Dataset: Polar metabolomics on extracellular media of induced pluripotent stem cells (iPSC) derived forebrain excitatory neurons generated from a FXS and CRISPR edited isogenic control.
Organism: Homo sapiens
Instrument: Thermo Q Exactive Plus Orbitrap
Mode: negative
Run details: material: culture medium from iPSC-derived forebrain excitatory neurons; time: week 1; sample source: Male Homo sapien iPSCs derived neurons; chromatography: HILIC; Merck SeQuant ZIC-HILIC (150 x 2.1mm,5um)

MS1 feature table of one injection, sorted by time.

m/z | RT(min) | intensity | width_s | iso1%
160.062 | 9.27 | 1.1e5 | 20 | -
139.050 | 9.27 | 1.0e5 | 29 | -
158.035 | 9.27 | 1.0e5 | 23 | -
138.030 | 9.27 | 9.9e4 | 28 | -
132.019 | 9.27 | 9.3e4 | 17 | -
162.078 | 9.27 | 9.0e4 | 28 | -
104.024 | 9.27 | 8.4e4 | 6 | -
170.046 | 9.27 | 7.8e4 | 33 | -
110.043 | 9.27 | 7.8e4 | 32 | -
243.100 | 9.27 | 7.7e4 | 17 | -
242.105 | 9.27 | 6.9e4 | 11 | -
118.004 | 9.27 | 6.4e4 | 28 | -
137.046 | 9.27 | 6.3e4 | 17 | -
180.077 | 9.27 | 6.2e4 | 19 | -
79.029 | 9.27 | 6.0e4 | 19 | -
172.070 | 9.27 | 5.8e4 | 23 | -
188.093 | 9.27 | 5.7e4 | 33 | -
149.035 | 9.27 | 5.7e4 | 19 | -
123.030 | 9.27 | 5.3e4 | 7 | -
117.045 | 9.27 | 5.3e4 | 15 | -
100.003 | 9.27 | 5.2e4 | 32 | -
220.084 | 9.27 | 5.2e4 | 4 | -
153.030 | 9.27 | 4.7e4 | 32 | -
197.057 | 9.27 | 4.6e4 | 12 | -
115.050 | 9.27 | 4.4e4 | 16 | -
187.081 | 9.27 | 4.1e4 | 9 | -
135.038 | 9.27 | 3.8e4 | 6 | -
141.066 | 9.27 | 3.7e4 | 28 | -
126.030 | 9.27 | 3.6e4 | 19 | -
196.935 | 9.27 | 3.6e4 | 23 | -
238.870 | 9.27 | 3.4e4 | 28 | -
126.019 | 9.27 | 3.4e4 | 9 | -
296.038 | 9.27 | 3.3e4 | 18 | -
167.107 | 9.27 | 3.1e4 | 6 | -
113.023 | 9.29 | 2.8e5 | 12 | -
212.057 | 9.29 | 5.1e4 | 31 | -
194.042 | 9.29 | 4.9e4 | 26 | -
186.041 | 9.29 | 3.4e4 | 12 | -
170.072 | 9.29 | 3.4e4 | 9 | -
234.872 | 9.29 | 3.2e4 | 15 | -
174.067 | 9.32 | 1.3e5 | 22 | -
205.073 | 9.32 | 9.6e4 | 32 | -
223.074 | 9.32 | 7.9e4 | 10 | -
176.057 | 9.32 | 7.8e4 | 16 | -
226.073 | 9.32 | 7.5e4 | 11 | -
240.089 | 9.32 | 7.2e4 | 7 | -
197.083 | 9.32 | 5.6e4 | 9 | -
281.116 | 9.32 | 4.5e4 | 3 | -
90.932 | 9.32 | 4.4e4 | 39 | -
122.054 | 9.32 | 4.2e4 | 9 | -
238.084 | 9.32 | 4.0e4 | 3 | -
158.126 | 9.32 | 3.8e4 | 17 | -
234.100 | 9.32 | 3.6e4 | 7 | -
240.100 | 9.32 | 3.4e4 | 16 | -
221.104 | 9.32 | 3.4e4 | 7 | -
268.096 | 9.32 | 3.3e4 | 7 | -
231.089 | 9.32 | 3.1e4 | 9 | -
392.132 | 9.36 | 2.4e5 | 12 | -
76.003 | 9.36 | 8.3e4 | 16 | -
146.046 | 9.36 | 4.3e4 | 10 | -
121.059 | 9.36 | 3.9e4 | 6 | -
278.013 | 9.39 | 1.5e5 | 8 | 3
178.061 | 9.39 | 9.8e4 | 31 | -
201.089 | 9.39 | 5.2e4 | 32 | -
406.903 | 9.39 | 5.0e4 | 10 | -
187.098 | 9.39 | 4.0e4 | 35 | -
112.984 | 9.39 | 3.7e4 | 19 | -
140.071 | 9.39 | 3.4e4 | 35 | -
168.975 | 9.39 | 3.3e4 | 7 | -
216.089 | 9.41 | 2.1e5 | 32 | -
134.046 | 9.41 | 2.0e5 | 26 | -
190.073 | 9.41 | 1.7e5 | 32 | -
94.003 | 9.41 | 1.7e5 | 9 | -
200.094 | 9.41 | 1.4e5 | 25 | -
196.062 | 9.41 | 1.3e5 | 41 | -
158.071 | 9.41 | 1.1e5 | 31 | -
142.040 | 9.41 | 9.5e4 | 22 | -
135.067 | 9.41 | 9.4e4 | 31 | -
140.046 | 9.41 | 8.9e4 | 17 | -
370.087 | 9.41 | 8.3e4 | 10 | 11
230.105 | 9.41 | 7.8e4 | 16 | -
229.084 | 9.41 | 7.4e4 | 17 | -
224.094 | 9.41 | 7.0e4 | 6 | -
115.014 | 9.41 | 6.4e4 | 20 | -
244.084 | 9.41 | 6.3e4 | 3 | -
94.040 | 9.41 | 6.1e4 | 15 | -
98.035 | 9.41 | 5.9e4 | 29 | -
190.062 | 9.41 | 5.8e4 | 20 | -
218.068 | 9.41 | 5.8e4 | 19 | -
269.116 | 9.41 | 5.3e4 | 6 | -
97.003 | 9.41 | 5.0e4 | 23 | -
246.100 | 9.41 | 4.9e4 | 9 | -
122.071 | 9.41 | 4.8e4 | 6 | -
149.054 | 9.41 | 4.6e4 | 22 | -
84.019 | 9.41 | 4.6e4 | 17 | -
249.089 | 9.41 | 4.4e4 | 4 | -
109.003 | 9.41 | 4.3e4 | 6 | -
227.068 | 9.41 | 4.1e4 | 3 | -
160.070 | 9.41 | 4.0e4 | 7 | -
151.039 | 9.41 | 4.0e4 | 26 | -
393.135 | 9.41 | 4.0e4 | 12 | -
164.065 | 9.41 | 4.0e4 | 25 | -
229.073 | 9.41 | 3.7e4 | 7 | -
164.057 | 9.41 | 3.5e4 | 6 | -
231.100 | 9.41 | 3.4e4 | 6 | -
294.111 | 9.41 | 3.1e4 | 12 | -
120.011 | 9.44 | 4.5e4 | 13 | -
136.014 | 9.44 | 3.5e4 | 15 | -
126.019 | 9.44 | 3.5e4 | 9 | -
260.999 | 9.44 | 3.0e4 | 10 | -
239.016 | 9.44 | 2.5e5 | 13 | 8
321.094 | 9.46 | 8.6e4 | 12 | 18
94.037 | 9.46 | 4.6e4 | 17 | -
455.042 | 9.49 | 3.7e4 | 13 | 14
176.046 | 9.49 | 3.5e4 | 12 | -
193.024 | 9.51 | 2.4e5 | 13 | -
73.028 | 9.51 | 1.6e5 | 15 | -
247.031 | 9.51 | 7.2e4 | 12 | -
154.983 | 9.51 | 5.4e4 | 36 | -
95.060 | 9.51 | 3.3e4 | 7 | -
136.039 | 9.51 | 3.0e4 | 10 | -
71.013 | 9.53 | 2.6e5 | 10 | -
220.083 | 9.53 | 4.4e4 | 4 | -
256.031 | 9.53 | 3.2e4 | 13 | -
194.034 | 9.56 | 3.4e4 | 6 | -
193.008 | 9.58 | 7.3e4 | 10 | -
103.998 | 9.58 | 7.1e4 | 25 | -
193.018 | 9.58 | 5.9e4 | 17 | -
196.042 | 9.58 | 5.3e4 | 23 | -
90.026 | 9.58 | 4.4e4 | 32 | -
842.112 | 9.58 | 3.9e4 | 19 | -
307.151 | 9.59 | 1.2e5 | 15 | -
193.043 | 9.61 | 1.7e5 | 15 | -
193.010 | 9.61 | 1.2e5 | 4 | -
193.120 | 9.61 | 1.1e5 | 10 | -
374.987 | 9.61 | 7.9e4 | 28 | -
626.090 | 9.61 | 7.2e4 | 19 | 37
212.949 | 9.61 | 6.1e4 | 23 | -
620.072 | 9.61 | 5.1e4 | 20 | -
193.054 | 9.61 | 4.8e4 | 9 | -
404.124 | 9.61 | 4.6e4 | 25 | -
134.017 | 9.61 | 4.4e4 | 23 | -
605.090 | 9.61 | 1.4e5 | 21 | -
73.028 | 9.63 | 2.2e5 | 20 | -
429.034 | 9.63 | 1.8e5 | 15 | 17
841.111 | 9.63 | 1.3e5 | 23 | -
835.094 | 9.63 | 1.1e5 | 20 | -
211.046 | 9.63 | 3.5e4 | 15 | -
181.051 | 9.63 | 3.5e4 | 7 | -
131.043 | 9.63 | 3.1e4 | 7 | -
292.961 | 9.65 | 1.2e5 | 21 | -
172.051 | 9.65 | 7.7e4 | 7 | -
158.035 | 9.65 | 7.3e4 | 12 | -
425.035 | 9.65 | 6.9e4 | 22 | 11
203.057 | 9.65 | 6.6e4 | 12 | -
104.006 | 9.65 | 5.0e4 | 23 | -
144.019 | 9.65 | 4.9e4 | 9 | -
139.006 | 9.65 | 4.7e4 | 13 | -
606.093 | 9.65 | 4.2e4 | 19 | -
126.019 | 9.65 | 3.9e4 | 7 | -
118.004 | 9.65 | 3.7e4 | 6 | -
108.032 | 9.65 | 3.6e4 | 13 | -
119.043 | 9.65 | 3.3e4 | 10 | -
213.186 | 9.65 | 3.1e4 | 7 | -
92.032 | 9.65 | 3.1e4 | 9 | -
619.068 | 9.66 | 2.4e5 | 19 | -
258.100 | 9.66 | 3.2e4 | 6 | -
297.009 | 9.68 | 1.8e5 | 28 | -
129.018 | 9.68 | 1.2e5 | 25 | -
819.117 | 9.68 | 9.8e4 | 17 | -
145.013 | 9.68 | 7.4e4 | 28 | -
119.034 | 9.68 | 6.8e4 | 33 | -
143.035 | 9.68 | 6.7e4 | 9 | -
411.024 | 9.68 | 6.2e4 | 13 | 16
111.008 | 9.68 | 6.2e4 | 26 | -
176.046 | 9.68 | 5.3e4 | 9 | -
330.095 | 9.68 | 4.6e4 | 13 | -
102.027 | 9.68 | 4.6e4 | 20 | -
197.082 | 9.68 | 4.2e4 | 9 | -
215.093 | 9.68 | 4.0e4 | 6 | -
250.093 | 9.68 | 3.7e4 | 12 | -
189.041 | 9.68 | 3.5e4 | 9 | -
413.075 | 9.68 | 3.4e4 | 13 | 12
187.073 | 9.68 | 3.2e4 | 6 | -
391.050 | 9.68 | 4.1e4 | 17 | -
95.013 | 9.70 | 1.8e5 | 23 | -
99.008 | 9.70 | 1.3e5 | 26 | -
450.994 | 9.70 | 9.0e4 | 16 | 10
83.013 | 9.70 | 7.3e4 | 31 | -
638.040 | 9.70 | 5.0e4 | 19 | 49
637.041 | 9.70 | 4.9e4 | 19 | -
117.055 | 9.70 | 4.0e4 | 17 | -
411.065 | 9.73 | 1.1e5 | 28 | -
193.122 | 9.73 | 1.1e5 | 13 | -
182.996 | 9.73 | 1.1e5 | 12 | -
193.062 | 9.73 | 8.1e4 | 16 | -
411.036 | 9.73 | 4.8e4 | 22 | 14
200.173 | 9.73 | 3.3e4 | 17 | -
193.044 | 9.75 | 2.4e5 | 7 | -
115.002 | 9.75 | 1.7e5 | 19 | -
191.019 | 9.75 | 6.9e4 | 23 | -
820.118 | 9.75 | 4.2e4 | 19 | -
164.027 | 9.75 | 3.0e4 | 10 | -
87.007 | 9.78 | 2.1e5 | 30 | -
193.048 | 9.78 | 1.0e5 | 7 | -
100.003 | 9.78 | 3.2e4 | 10 | -
125.023 | 9.80 | 3.6e4 | 26 | -
280.068 | 9.82 | 1.5e5 | 10 | -
296.013 | 9.82 | 5.3e4 | 29 | -
381.085 | 9.82 | 3.8e4 | 10 | 9
408.970 | 9.83 | 4.7e4 | 10 | 13
215.017 | 9.87 | 9.9e4 | 36 | -
154.995 | 9.87 | 9.8e4 | 36 | -
406.903 | 9.87 | 4.1e4 | 7 | 26
349.039 | 9.87 | 4.1e4 | 33 | 9
102.018 | 9.87 | 3.0e4 | 13 | -
143.035 | 9.90 | 8.4e4 | 25 | -
149.035 | 9.90 | 6.4e4 | 26 | -
104.024 | 9.90 | 6.4e4 | 23 | -
190.062 | 9.90 | 6.2e4 | 13 | -
219.088 | 9.90 | 5.7e4 | 10 | -
197.083 | 9.90 | 5.1e4 | 15 | -
227.105 | 9.90 | 4.9e4 | 4 | -
218.068 | 9.90 | 4.8e4 | 20 | -
164.065 | 9.90 | 4.2e4 | 13 | -
168.975 | 9.90 | 4.2e4 | 10 | -
220.084 | 9.90 | 3.5e4 | 4 | -
189.041 | 9.90 | 3.4e4 | 17 | -
118.965 | 9.90 | 3.0e4 | 7 | -
370.087 | 9.90 | 5.3e4 | 11 | 12
278.013 | 9.92 | 1.2e5 | 8 | -
169.051 | 9.92 | 9.3e4 | 12 | -
118.004 | 9.92 | 4.9e4 | 15 | -
117.045 | 9.92 | 4.8e4 | 15 | -
151.039 | 9.92 | 3.5e4 | 22 | -
131.043 | 9.92 | 3.3e4 | 6 | -
122.071 | 9.92 | 3.2e4 | 13 | -
126.019 | 9.92 | 3.1e4 | 10 | -
197.058 | 9.92 | 3.1e4 | 6 | -
117.020 | 9.95 | 1.0e5 | 15 | -
151.075 | 9.95 | 3.3e4 | 32 | -
92.032 | 9.95 | 3.0e4 | 16 | -
141.066 | 9.95 | 3.0e4 | 19 | -
94.003 | 9.97 | 1.1e5 | 13 | -
134.071 | 9.97 | 1.0e5 | 19 | -
98.035 | 9.97 | 6.4e4 | 12 | -
79.029 | 9.97 | 5.6e4 | 12 | -
84.019 | 9.97 | 4.8e4 | 20 | -
97.003 | 9.97 | 4.5e4 | 12 | -
112.984 | 9.97 | 3.6e4 | 68 | -
115.050 | 9.97 | 3.4e4 | 30 | -
110.071 | 9.99 | 4.3e4 | 65 | -
158.054 | 10.02 | 4.4e4 | 20 | -
239.068 | 10.02 | 4.3e4 | 4 | -
108.032 | 10.02 | 3.6e4 | 16 | -
221.104 | 10.02 | 3.5e4 | 13 | -
134.046 | 10.04 | 2.1e5 | 19 | -
140.965 | 10.04 | 7.0e4 | 58 | -
93.045 | 10.04 | 6.1e4 | 36 | -
137.046 | 10.04 | 5.2e4 | 15 | -
147.055 | 10.04 | 4.8e4 | 15 | -
123.030 | 10.04 | 4.8e4 | 13 | -
94.040 | 10.04 | 4.5e4 | 15 | -
76.003 | 10.04 | 4.3e4 | 13 | -
115.014 | 10.04 | 4.1e4 | 13 | -
136.039 | 10.04 | 3.9e4 | 9 | -
206.046 | 10.04 | 3.1e4 | 12 | -
74.992 | 10.07 | 1.9e5 | 43 | -
176.043 | 10.09 | 1.2e5 | 44 | -
216.036 | 10.09 | 3.7e4 | 17 | -
80.010 | 10.09 | 3.3e4 | 13 | -
188.939 | 10.09 | 3.0e4 | 12 | -
155.065 | 10.11 | 1.4e5 | 29 | -
165.091 | 10.11 | 5.1e4 | 67 | -
156.066 | 10.11 | 3.7e4 | 38 | -
192.051 | 10.14 | 3.8e4 | 25 | -
133.040 | 10.16 | 1.9e5 | 25 | -
201.078 | 10.16 | 1.6e5 | 10 | -
214.073 | 10.16 | 1.6e5 | 9 | -
225.089 | 10.16 | 1.4e5 | 7 | 13
89.013 | 10.16 | 1.2e5 | 12 | -
147.030 | 10.16 | 1.1e5 | 9 | -
282.112 | 10.16 | 1.0e5 | 32 | 5
156.056 | 10.16 | 1.0e5 | 25 | -
241.084 | 10.16 | 8.4e4 | 7 | -
229.084 | 10.16 | 8.2e4 | 6 | -
185.046 | 10.16 | 8.1e4 | 9 | -
230.105 | 10.16 | 8.1e4 | 6 | -
226.073 | 10.16 | 7.8e4 | 6 | -
176.057 | 10.16 | 7.6e4 | 9 | -
240.089 | 10.16 | 7.3e4 | 7 | -
148.062 | 10.16 | 7.2e4 | 25 | -
135.019 | 10.16 | 6.8e4 | 26 | -
172.051 | 10.16 | 6.7e4 | 9 | -
217.073 | 10.16 | 6.4e4 | 10 | -
253.084 | 10.16 | 6.1e4 | 8 | -
212.057 | 10.16 | 5.6e4 | 9 | -
215.093 | 10.16 | 5.6e4 | 25 | -
147.055 | 10.16 | 5.6e4 | 9 | -
201.089 | 10.16 | 5.2e4 | 10 | -
251.105 | 10.16 | 5.1e4 | 7 | -
115.029 | 10.16 | 4.7e4 | 16 | -
215.068 | 10.16 | 4.7e4 | 7 | -
257.116 | 10.16 | 4.5e4 | 7 | -
163.050 | 10.16 | 4.4e4 | 6 | -
188.046 | 10.16 | 4.3e4 | 10 | -
218.104 | 10.16 | 4.2e4 | 14 | -
211.097 | 10.16 | 4.0e4 | 29 | -
181.051 | 10.16 | 3.8e4 | 9 | -
149.082 | 10.16 | 3.5e4 | 9 | -
271.095 | 10.16 | 3.5e4 | 7 | -
187.081 | 10.16 | 3.5e4 | 16 | -
254.105 | 10.16 | 3.4e4 | 9 | -
283.104 | 10.16 | 3.1e4 | 20 | -
222.078 | 10.17 | 3.6e4 | 7 | 11
150.066 | 10.19 | 2.6e5 | 16 | -
134.046 | 10.19 | 1.9e5 | 44 | -
335.158 | 10.19 | 1.5e5 | 14 | 18
150.030 | 10.19 | 1.1e5 | 10 | -
200.057 | 10.19 | 9.4e4 | 25 | -
191.057 | 10.19 | 8.8e4 | 25 | -
205.073 | 10.19 | 8.8e4 | 10 | -
178.061 | 10.19 | 8.5e4 | 26 | -
252.100 | 10.19 | 6.2e4 | 9 | -
221.154 | 10.19 | 5.7e4 | 48 | -
172.070 | 10.19 | 5.3e4 | 22 | -
192.077 | 10.19 | 4.2e4 | 9 | -
219.088 | 10.19 | 4.1e4 | 12 | -
220.084 | 10.19 | 4.1e4 | 6 | -
187.097 | 10.19 | 3.9e4 | 52 | -
217.084 | 10.19 | 3.5e4 | 9 | -
187.073 | 10.19 | 3.4e4 | 9 | -
90.026 | 10.19 | 3.1e4 | 17 | -
307.151 | 10.21 | 2.4e5 | 12 | 15
187.108 | 10.21 | 6.4e4 | 14 | -
98.035 | 10.21 | 5.1e4 | 16 | -
76.003 | 10.21 | 5.0e4 | 7 | -
104.024 | 10.21 | 4.7e4 | 22 | -
329.133 | 10.21 | 3.4e4 | 12 | -
251.097 | 10.23 | 1.3e5 | 29 | -
79.029 | 10.23 | 3.6e4 | 25 | -
217.109 | 10.23 | 3.3e4 | 13 | -
95.060 | 10.23 | 3.1e4 | 22 | -
213.186 | 10.23 | 3.1e4 | 16 | -
199.133 | 10.23 | 3.0e4 | 15 | -
154.946 | 10.28 | 1.1e5 | 57 | -
140.977 | 10.28 | 3.3e4 | 49 | -
172.957 | 10.31 | 2.7e5 | 58 | -
74.992 | 10.31 | 2.1e5 | 7 | -
425.081 | 10.31 | 1.0e5 | 12 | 19
106.980 | 10.31 | 3.3e4 | 17 | -
115.014 | 10.33 | 4.7e4 | 7 | -
158.054 | 10.33 | 4.2e4 | 9 | -
153.030 | 10.33 | 3.9e4 | 71 | -
100.003 | 10.33 | 3.8e4 | 35 | -
75.993 | 10.33 | 3.5e4 | 36 | -
123.030 | 10.33 | 3.5e4 | 9 | -
126.019 | 10.33 | 3.2e4 | 31 | -
135.038 | 10.33 | 3.1e4 | 10 | -
239.040 | 10.36 | 4.4e4 | 29 | -
215.093 | 10.36 | 3.9e4 | 7 | -
200.173 | 10.36 | 3.1e4 | 33 | -
238.949 | 10.36 | 3.1e4 | 38 | -
132.039 | 10.38 | 3.8e4 | 9 | -
144.019 | 10.38 | 3.4e4 | 9 | -
218.104 | 10.38 | 3.2e4 | 9 | -
173.957 | 10.38 | 3.1e4 | 52 | -
233.087 | 10.38 | 1.1e5 | 31 | 15
122.975 | 10.45 | 4.5e4 | 87 | -
440.133 | 10.48 | 2.7e5 | 12 | 17
219.562 | 10.48 | 1.9e5 | 13 | -
172.976 | 10.48 | 3.7e4 | 48 | -
118.050 | 10.50 | 1.5e5 | 103 | -
162.959 | 10.50 | 1.3e5 | 55 | -
222.915 | 10.50 | 7.3e4 | 51 | -
220.101 | 10.50 | 3.0e4 | 33 | -
149.035 | 10.53 | 5.1e4 | 38 | -
352.089 | 10.53 | 4.1e4 | 12 | -
215.068 | 10.53 | 3.7e4 | 26 | -
131.060 | 10.53 | 3.0e4 | 7 | -
199.969 | 10.55 | 1.2e5 | 15 | -
180.957 | 10.55 | 1.1e5 | 55 | -
228.932 | 10.57 | 7.2e4 | 52 | -
122.966 | 10.57 | 5.4e4 | 60 | -
207.088 | 10.57 | 3.7e4 | 16 | -
182.056 | 10.57 | 3.6e4 | 12 | -
156.942 | 10.60 | 1.2e5 | 57 | -
246.930 | 10.60 | 5.7e4 | 53 | -
321.131 | 10.62 | 6.4e4 | 19 | -
189.041 | 10.62 | 4.2e4 | 23 | -
134.071 | 10.65 | 8.3e4 | 17 | -
148.961 | 10.65 | 8.2e4 | 57 | -
90.932 | 10.65 | 5.7e4 | 64 | -
94.037 | 10.65 | 4.2e4 | 76 | -
104.024 | 10.65 | 4.0e4 | 16 | -
108.032 | 10.65 | 3.5e4 | 28 | -
158.054 | 10.65 | 3.4e4 | 10 | -
103.039 | 10.65 | 3.2e4 | 25 | -
192.077 | 10.65 | 3.2e4 | 22 | -
115.014 | 10.65 | 3.1e4 | 7 | -
